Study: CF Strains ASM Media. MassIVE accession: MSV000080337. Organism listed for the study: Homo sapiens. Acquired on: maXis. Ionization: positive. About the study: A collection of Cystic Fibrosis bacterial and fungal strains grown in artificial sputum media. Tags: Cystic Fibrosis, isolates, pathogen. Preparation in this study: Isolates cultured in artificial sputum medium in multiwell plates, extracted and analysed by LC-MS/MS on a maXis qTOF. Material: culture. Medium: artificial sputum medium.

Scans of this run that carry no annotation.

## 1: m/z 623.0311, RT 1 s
strong (>30%): 540.0051 623.0306 558.0217 477.9918
medium (5-30%): 475.9952 541.0121 455.9848 331.9546 415.9697 542.0179 125.9920 478.9874 354.9342 351.9605 393.9749 329.9527 268.9330 289.9435 338.1892 457.9831 103.9885 193.2461 211.9348 424.9167 436.9524 287.9526 167.9988 204.9748

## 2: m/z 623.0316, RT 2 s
strong (>30%): 540.0071 623.0311 558.0142
medium (5-30%): 455.9863 477.9898 475.9953 393.9693 541.0110 431.9858 331.9508 291.9359 478.9963 287.9465 414.9775 477.0205 292.9244 558.9524 289.9378 312.0103 329.9656 290.0259 311.9420 415.9703 481.9042 274.9226 290.9283 559.0161 272.9337

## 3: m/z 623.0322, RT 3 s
strong (>30%): 623.0340 540.0059 558.0074
medium (5-30%): 477.9901 541.0099 475.9938 455.9803 415.9647 331.9510 333.9439 289.9416 204.9751 411.9851 393.9703 478.9877 245.9383 559.0268 333.9706 351.9649 142.9890 332.9478 309.9475 480.0819 122.9928 139.0915 268.9196 322.3066 309.9930

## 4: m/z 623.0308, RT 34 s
strong (>30%): 623.0289 540.0085 477.9914
medium (5-30%): 475.9938 393.9756 455.9850 558.0140 479.0074 415.9760 457.9793 541.0147 196.0583 269.9417 303.0327 315.1697 349.9670 409.2431 331.9641 288.9253 353.9612 485.1474 389.1403 254.0681 351.9659 287.9547 413.9756 416.9591 336.9431

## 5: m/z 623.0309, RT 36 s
strong (>30%): 540.0051 623.0301 558.0159 455.9875
medium (5-30%): 475.9918 477.9871 541.0055 353.9514 289.9423 374.9748 435.9767 331.9550 413.9783 351.9560 287.9445 415.9783 334.9329 327.0779 168.0051 387.1589 268.7517 411.9731 604.9066 620.9697 166.0905 395.9667 329.9562 204.9729

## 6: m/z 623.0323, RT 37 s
strong (>30%): 623.0308 540.0032 455.9905 477.9901 475.9949 413.9758 558.0126
medium (5-30%): 393.9712 333.9499 457.9909 289.9382 290.0060 541.0162 351.9583 331.9550 478.9799 286.0689 287.9447 353.9591 106.0011 288.9430 48.9660 328.1035 415.9767 521.3431 334.1805 265.1306 268.2079

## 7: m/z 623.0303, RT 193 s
strong (>30%): 623.0317 540.0071 477.9960 415.9755 393.9714 455.9883 475.9930
medium (5-30%): 204.9705 289.9549 351.9623 353.9535 228.0870 293.0502 558.0187 549.2526 125.9937 493.9971 439.2005 373.9598 247.0269 119.9998 329.8771 142.9367 254.1319 540.0624 411.1476 457.9872 308.9335

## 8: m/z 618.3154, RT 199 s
strong (>30%): 540.0020 227.0993 342.1676 199.1107 290.9305 228.1055
medium (5-30%): 415.9757 393.9662 264.0697 313.1862 477.9921 455.9951 114.0544 252.1223 229.1239 312.1738 373.1446 230.1209 413.9637 470.2416 116.0724 618.3226 374.1877 423.0668 311.0018 360.1579 524.1877 222.9318

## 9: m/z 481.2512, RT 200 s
strong (>30%): 252.1212
medium (5-30%): 139.0359 199.1040 183.1463 321.0588 253.1171 127.0871 185.0802 172.0741 193.0998 120.0804 153.1024 160.1121 184.0810 152.0956 342.1673 472.0451 215.0805 252.1606 187.1086 237.0262 176.1237 397.2563 161.1122 168.0560 295.1547 84.0828 215.1417

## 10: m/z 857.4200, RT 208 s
strong (>30%): 441.2336
medium (5-30%): 326.1737 525.2123 401.1725 304.1099 286.1042 160.0417 472.2395 629.2797 227.1069 742.3715 855.4609 461.1688 252.1193 386.1581 813.4142 432.1718 399.1445 857.4245 499.2420 399.1864 594.2806 102.0637 456.1623 744.2911 426.1102 661.7310 359.2154

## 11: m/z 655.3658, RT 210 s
strong (>30%): 227.1024 326.1707 199.1074 441.2328 442.2324
medium (5-30%): 427.2222 215.1392 409.2098 522.2936 489.9934 306.1169 430.2069 183.1436 227.1483 206.1124 268.1673 104.1082 171.1470 286.0820 413.2659 159.0975 254.1255 327.1830 365.7133 369.1808 275.1141 177.1168 346.1611

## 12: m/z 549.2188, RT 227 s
strong (>30%): 286.1042
medium (5-30%): 287.1064 139.0352 285.1349 252.1584 188.0683 132.0399 413.0120 539.6976 421.2413 155.0765 348.1464 181.0621 224.1147 320.1121 110.0760 222.1579 269.1038 183.0711 139.1033 152.0295 288.1092 407.2232 140.0424 321.2227 330.1407 247.0863 516.1814

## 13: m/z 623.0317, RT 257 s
strong (>30%): 540.0020 623.0298
medium (5-30%): 475.9936 248.9802 413.9753 541.0112 289.9432 331.9513 477.9930 541.9965 208.9647 227.9549 558.0147 384.1607 415.9750 493.9962 171.0742 339.1811 207.1125 227.0345 413.6787 426.0569 303.1436 393.9752 457.9897 117.0781 309.9476 425.9010

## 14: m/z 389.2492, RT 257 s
strong (>30%): 389.2491 205.1303
medium (5-30%): 123.1163 149.0233 84.0847 188.1270 203.8385 116.0908 192.0846 210.9810 279.1513 110.0732 331.1130 149.0467 283.1577 218.9989 206.1353 162.0851 129.0510 173.0925 216.1284 246.1684 298.9736 271.0736 329.0869 335.1365 345.1079 202.1081

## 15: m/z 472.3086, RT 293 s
strong (>30%): 247.0461 371.2183 202.1033
medium (5-30%): 123.1176 324.2158 248.0428 372.2120 331.1816 81.0734 124.1218 398.0725 249.1487 332.1886 290.1713 263.1626 160.0566 323.7068 179.1065 244.1264 134.1334 203.1091 98.0689 353.8776 269.1197 369.7078 325.2193 326.2276 140.1154

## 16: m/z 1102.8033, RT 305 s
strong (>30%): 562.8967 564.8932 560.9002 542.9075 540.9208 563.9016
medium (5-30%): 561.9042 541.9247 565.8972 582.9208 832.4318 136.0350 538.9180 244.0615 544.6270 584.8758 562.2991 354.9408 913.5921 465.1947 250.1956 542.7590 418.0203 435.0653 566.2986 580.9142 319.1455 995.7589

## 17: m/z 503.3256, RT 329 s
strong (>30%): 244.1696 260.1628
medium (5-30%): 245.1718 261.1674
weak (<5%): 57.0187 242.1525 415.1107

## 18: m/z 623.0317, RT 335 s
strong (>30%): 623.0313 540.0042 621.4130 558.0096
medium (5-30%): 393.9737 477.9912 475.9915 413.9815 455.9928 185.9736 362.6820 458.0617 125.9913 281.2007 618.2673 298.8221 176.0365 449.9971 194.2034 309.9488 613.8367 414.0464 415.9669 580.8514 443.0157 278.1921 331.0065 442.8863

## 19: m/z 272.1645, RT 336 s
strong (>30%): 198.0906 212.1017 159.0693 184.0712
medium (5-30%): 172.0728 272.1657 146.0589 183.0686 197.0798 120.0508 195.0853 95.1015 252.1329 199.0961 177.0720 118.0631 158.9420 223.0949 226.1277 170.0651 112.9954 129.0815 256.2561 104.0473 228.1709 239.0533 102.0918 155.0676

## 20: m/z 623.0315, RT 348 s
strong (>30%): 623.0291 540.0047 282.2794 558.0159
medium (5-30%): 477.9827 393.9739 415.9721 413.9832 169.9606 351.9565 331.9507 478.9929 453.1783 455.9836 396.9395 444.3309 66.9600 151.1142 619.9495 264.2699 475.9899 333.1635 378.2691 477.0086 540.0740 414.0872 236.8579 97.0637

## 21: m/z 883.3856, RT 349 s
strong (>30%): 453.1881
medium (5-30%): 454.1901 551.2579 124.0024 746.2887 183.0227 338.2371 389.1485 470.9750 734.2118 297.1332 740.3163 379.2404 437.0330 192.2005 313.2778 700.2177 880.0136 217.1321 259.1511 507.2243 263.1662 527.1049 455.1935 429.2636 518.0938 622.1395 321.1231

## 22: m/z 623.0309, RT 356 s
strong (>30%): 623.0350 540.0060
medium (5-30%): 475.9914 307.1865 455.9857 269.9392 393.9750 477.9900 307.1125 332.9749 621.3520 457.9884 227.9820 394.9579 109.0993 157.0956 173.0900 167.9968 517.9714 197.0757 287.1934 310.9529 51.9965 293.1693 118.0848 204.9754 249.9599 264.2734

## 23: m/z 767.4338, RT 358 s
strong (>30%): 453.1869
medium (5-30%): 454.1950 337.2377 455.1877 338.2882 359.2193 116.0801 285.1113 142.9509 335.2152 457.2585 470.1987 497.1701 491.2397
weak (<5%): 340.1297 235.1265 313.8198 451.1922 455.2468 509.0569 415.1924 392.1462 437.1922 451.3818 393.1861 297.1368 454.2501 643.0775

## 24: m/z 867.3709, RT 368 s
strong (>30%): 453.1686 454.1692
medium (5-30%): 437.1933 455.1682 438.2010 119.0871 277.1359 308.2563 456.1777 456.1940 413.2627 488.2924
weak (<5%): 367.1863 175.0334 266.0020 568.0174 571.2720 341.3040 376.1884 450.0104 131.1301 455.2545 740.9331 455.2927 600.0228 527.1689 599.0347 829.3609

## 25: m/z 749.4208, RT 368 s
strong (>30%): 437.1938 438.1949 335.2199
medium (5-30%): 364.0884 168.1361 276.0977 298.7367 308.2319 331.2289 394.7684 191.0832 284.1590 498.9759 415.2371 439.2026 551.0013 621.0095 275.1374 336.2196 311.2581 368.1773 672.0651 184.0757 338.2408 609.2463 297.1344 353.4296 479.2899

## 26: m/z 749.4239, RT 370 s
strong (>30%): 437.1925 438.1918
medium (5-30%): 415.8612 95.0901 339.1836 420.9805 333.2000 336.2310 134.0876 179.1122 440.2055 237.0876 341.1241 429.1278 86.0944 142.9511 403.2140 339.2506 584.9846 338.2116 369.1812 381.8541 437.6817 235.1450 416.2059 447.6690 604.5375 621.0196

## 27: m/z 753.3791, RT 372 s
strong (>30%): 437.1906 438.1959
medium (5-30%): 453.1690 439.1978 176.0289 362.9629 367.1674 102.0738 130.1056 271.1819 335.2239 661.0518 231.0811 238.1080 449.2772 467.0663 284.1624 300.1127 693.2395 264.1024 533.7205 236.1398 623.0094 490.1612 470.2292 265.2472 286.1664 357.1278

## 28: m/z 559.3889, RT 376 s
strong (>30%): 288.1959 272.2004 270.1844 289.1992
medium (5-30%): 273.2054 271.1895 274.2075 290.2001 270.2372 182.1043 286.1803 288.2514 177.0009
weak (<5%): 270.1387 242.0381 291.1906

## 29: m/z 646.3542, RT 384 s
strong (>30%): 313.2722 162.0783
medium (5-30%): 163.0789 247.0614 337.1100 314.2730 335.2133 183.1115 339.0639 548.0703 241.1790 433.2069 319.2416 95.0745 140.0404 286.2437 288.1987 316.1272 193.0309 475.0650 349.2045 132.0697 337.2440 310.0634 328.1610 155.0073 251.1305 449.2602

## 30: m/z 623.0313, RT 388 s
strong (>30%): 623.0342 540.0064 558.0090 558.0440 393.9651
medium (5-30%): 477.9979 351.9630 475.9931 274.7320 478.9958 455.9848 541.0238 320.1834 321.2834 301.1707 311.9509 323.1621 329.9587 335.2132 364.2895 333.9576 564.7343 235.8740 383.7715 523.3511 288.9270 375.2675 309.0176
